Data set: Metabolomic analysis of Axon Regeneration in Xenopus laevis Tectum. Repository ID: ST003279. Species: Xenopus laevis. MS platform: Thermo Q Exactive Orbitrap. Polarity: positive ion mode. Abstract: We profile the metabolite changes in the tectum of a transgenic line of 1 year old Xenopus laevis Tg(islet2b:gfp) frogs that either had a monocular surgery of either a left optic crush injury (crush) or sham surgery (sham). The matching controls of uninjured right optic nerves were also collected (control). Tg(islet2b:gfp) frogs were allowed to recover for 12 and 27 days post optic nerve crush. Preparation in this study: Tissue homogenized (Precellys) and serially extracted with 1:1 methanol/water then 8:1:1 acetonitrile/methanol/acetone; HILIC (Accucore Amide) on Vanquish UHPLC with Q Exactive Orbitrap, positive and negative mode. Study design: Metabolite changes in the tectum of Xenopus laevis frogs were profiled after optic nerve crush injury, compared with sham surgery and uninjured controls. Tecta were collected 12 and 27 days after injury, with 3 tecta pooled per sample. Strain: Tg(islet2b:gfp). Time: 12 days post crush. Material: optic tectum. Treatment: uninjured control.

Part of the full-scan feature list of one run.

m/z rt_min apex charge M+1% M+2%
160.1326 4.15 2.1e5 - - -
85.0763 4.15 2.1e5 - - -
165.0249 4.15 1.8e5 - - -
130.0972 4.15 1.7e5 - - -
247.2088 4.15 1.5e5 - - -
382.1609 4.15 1.5e5 - - -
99.0918 4.15 1.2e5 - - -
602.3903 4.15 1.1e5 - - -
790.6034 4.15 9.1e4 - - -
172.1689 4.15 9.0e4 - - -
634.4051 4.15 7.4e4 - - -
361.3642 4.15 7.1e4 - - -
346.3090 4.15 6.7e4 - - -
572.2962 4.16 2.6e5 - - -
574.3117 4.16 1.1e5 - - -
521.3330 4.18 2.7e5 - - -
155.0866 4.20 7.5e5 - - -
117.1133 4.20 6.5e5 - - -
296.2088 4.20 4.2e5 - - -
176.1388 4.20 1.8e5 - - -
496.2651 4.20 1.5e5 - - -
298.2058 4.20 1.4e5 - - -
224.1749 4.20 1.0e5 - - -
178.1220 4.20 8.7e4 - - -
212.1516 4.20 8.3e4 - - -
615.3382 4.20 8.1e4 - - -
544.2283 4.20 7.2e4 - - -
296.1311 4.20 7.0e4 - - -
210.0788 4.20 6.4e4 - - -
337.1450 4.22 1.1e6 1 23 -
322.2397 4.22 3.5e5 - - -
524.2962 4.22 2.4e5 - - -
83.0562 4.22 2.1e5 - - -
546.2804 4.22 2.1e5 1 29 -
581.4096 4.22 1.8e5 - - -
115.0865 4.22 1.7e5 - - -
158.1170 4.22 1.6e5 - - -
553.3783 4.22 1.3e5 - - -
268.1315 4.22 1.2e5 - - -
126.0659 4.22 1.0e5 - - -
112.0950 4.22 1.0e5 - - -
254.1396 4.22 1.0e5 - - -
218.1855 4.22 9.2e4 - - -
548.2961 4.22 8.7e4 - - -
255.1622 4.22 8.1e4 - - -
592.2622 4.22 7.5e4 - - -
628.3333 4.22 6.7e4 - - -
130.1053 4.22 6.5e4 - - -
167.1537 4.23 2.2e5 - - -
121.0758 4.23 6.8e4 - - -
101.0710 4.25 4.0e5 - - -
87.0556 4.25 2.8e5 - - -
427.2442 4.25 1.8e5 - - -
114.0912 4.25 1.3e5 - - -
154.0930 4.25 8.7e4 - - -
573.2995 4.25 8.5e4 - - -
150.0909 4.25 7.6e4 - - -
254.1588 4.27 6.0e5 - - -
132.0804 4.29 1.3e5 - - -
150.0769 4.30 1.9e5 - - -
108.0807 4.30 1.1e5 - - -
91.1134 4.34 8.6e5 - - -
95.0242 4.34 6.3e5 - - -
74.0605 4.34 3.7e5 - - -
232.1147 4.34 2.3e5 - - -
104.0707 4.34 1.9e5 - - -
70.0656 4.34 1.4e5 - - -
190.1067 4.34 1.2e5 - - -
146.0807 4.34 1.0e5 - - -
119.1443 4.34 9.8e4 - - -
100.0758 4.34 9.1e4 - - -
86.0603 4.34 8.5e4 - - -
222.1691 4.36 5.1e5 - - -
151.0960 4.36 7.6e4 - - -
278.2315 4.36 7.0e4 - - -
164.1429 4.36 6.4e4 - - -
196.0032 4.37 5.9e5 - - -
521.3332 4.37 5.3e5 1 32 34
485.3566 4.37 4.6e5 1 26 -
168.1125 4.37 4.4e5 - - -
200.1654 4.37 1.7e5 - - -
135.0913 4.37 1.7e5 - - -
441.3306 4.37 1.4e5 - - -
169.1330 4.37 1.4e5 - - -
109.0760 4.37 1.2e5 - - -
165.0504 4.37 1.2e5 - - -
171.1122 4.37 1.1e5 - - -
236.1291 4.37 1.1e5 - - -
585.3722 4.37 9.8e4 - - -
125.0707 4.37 9.2e4 - - -
138.0909 4.37 8.8e4 - - -
402.2318 4.37 8.5e4 - - -
384.7705 4.37 8.4e4 - - -
477.3071 4.37 8.4e4 - - -
174.1483 4.37 6.5e4 - - -
129.1019 4.39 8.9e5 - - -
169.0966 4.39 4.7e5 - - -
222.0542 4.39 3.1e5 - - -
131.0812 4.39 3.1e5 - - -
134.1172 4.39 2.9e5 - - -
157.0967 4.39 2.6e5 - - -
246.1691 4.39 2.6e5 - - -
278.0661 4.39 2.5e5 - - -
168.1256 4.39 2.3e5 - - -
225.0711 4.39 1.8e5 - - -
130.1223 4.39 1.5e5 - - -
116.0705 4.39 1.5e5 - - -
212.9852 4.39 1.2e5 - - -
206.0768 4.39 1.0e5 - - -
358.2057 4.39 1.0e5 - - -
126.1104 4.39 8.0e4 - - -
170.1227 4.39 7.5e4 - - -
565.3594 4.39 7.3e4 - - -
150.1119 4.39 6.7e4 - - -
208.1172 4.41 5.2e5 1 8 -
84.0811 4.41 2.4e5 - - -
242.0520 4.41 8.0e4 - - -
156.1378 4.43 1.9e5 - - -
167.1537 4.43 1.8e5 - - -
217.1040 4.43 7.0e4 - - -
79.9901 4.44 4.4e5 - - -
181.0278 4.44 3.5e5 - - -
206.1018 4.44 2.0e5 - - -
77.0713 4.44 1.3e5 - - -
302.1950 4.44 1.3e5 - - -
112.0756 4.44 1.3e5 - - -
238.1276 4.44 1.2e5 - - -
554.9035 4.44 7.1e4 - - -
134.0808 4.46 5.8e5 - - -
160.0963 4.46 2.4e5 - - -
176.0911 4.46 1.8e5 - - -
200.0223 4.46 1.7e5 - - -
168.1225 4.46 1.5e5 - - -
240.1432 4.46 1.1e5 - - -
95.0622 4.46 8.9e4 - - -
124.0966 4.48 2.0e5 - - -
104.1017 4.48 1.6e5 - - -
192.1223 4.48 1.2e5 - - -
118.0650 4.48 7.1e4 - - -
166.1068 4.48 6.8e4 - - -
79.9901 4.50 6.2e5 - - -
178.1068 4.50 2.9e5 - - -
85.0400 4.50 7.6e4 - - -
162.1119 4.51 7.5e4 - - -
75.1002 4.53 6.6e5 - - -
124.0755 4.53 2.1e5 - - -
103.0584 4.53 1.9e5 - - -
206.0995 4.53 1.4e5 - - -
256.0240 4.53 1.1e5 - - -
244.0918 4.53 7.5e4 - - -
121.0161 4.53 7.5e4 - - -
298.1849 4.53 6.4e4 - - -
241.0486 4.55 7.8e5 - - -
74.0981 4.55 7.5e4 - - -
148.1132 4.57 2.6e5 - - -
284.0978 4.57 7.4e4 - - -
115.0501 4.57 7.3e4 - - -
138.0657 4.58 1.2e6 - - -
205.0965 4.58 1.2e6 - - -
104.0962 4.58 3.8e5 - - -
207.1121 4.58 2.5e5 - - -
104.1167 4.60 3.9e5 - - -
104.0897 4.60 8.6e4 - - -
188.0699 4.60 8.4e4 - - -
80.0498 4.62 3.2e5 - - -
167.1537 4.62 2.8e5 - - -
197.0001 4.62 1.8e5 - - -
110.0964 4.62 1.2e5 - - -
182.1381 4.62 8.7e4 - - -
238.0263 4.62 6.7e4 - - -
87.7057 4.64 7.0e4 - - -
323.2237 4.65 6.9e5 - - -
120.0806 4.65 2.8e5 - - -
305.3020 4.65 1.2e5 - - -
83.0405 4.65 1.1e5 - - -
104.1177 4.67 7.3e5 - - -
208.1172 4.67 3.0e5 - - -
199.0005 4.67 1.5e5 - - -
85.0674 4.67 1.1e5 - - -
990.6983 4.67 9.4e4 - - -
87.7033 4.67 7.9e4 - - -
572.2960 4.67 7.5e4 - - -
148.1134 4.71 4.6e5 - - -
148.1327 4.71 2.4e5 - - -
87.7074 4.71 1.2e5 - - -
246.1829 4.71 1.2e5 - - -
789.3546 4.71 1.1e5 - - -
313.1971 4.71 1.1e5 - - -
147.1171 4.71 1.0e5 - - -
267.2268 4.71 9.8e4 - - -
220.1172 4.71 8.7e4 - - -
336.2731 4.71 6.4e4 - - -
105.1084 4.72 3.0e5 - - -
208.2093 4.72 2.0e5 - - -
237.0295 4.72 1.7e5 - - -
260.0432 4.72 1.6e5 - - -
103.5144 4.72 1.3e5 - - -
87.7035 4.76 7.3e4 - - -
253.2112 4.78 8.0e5 1 12 -
245.1795 4.78 7.2e5 - - -
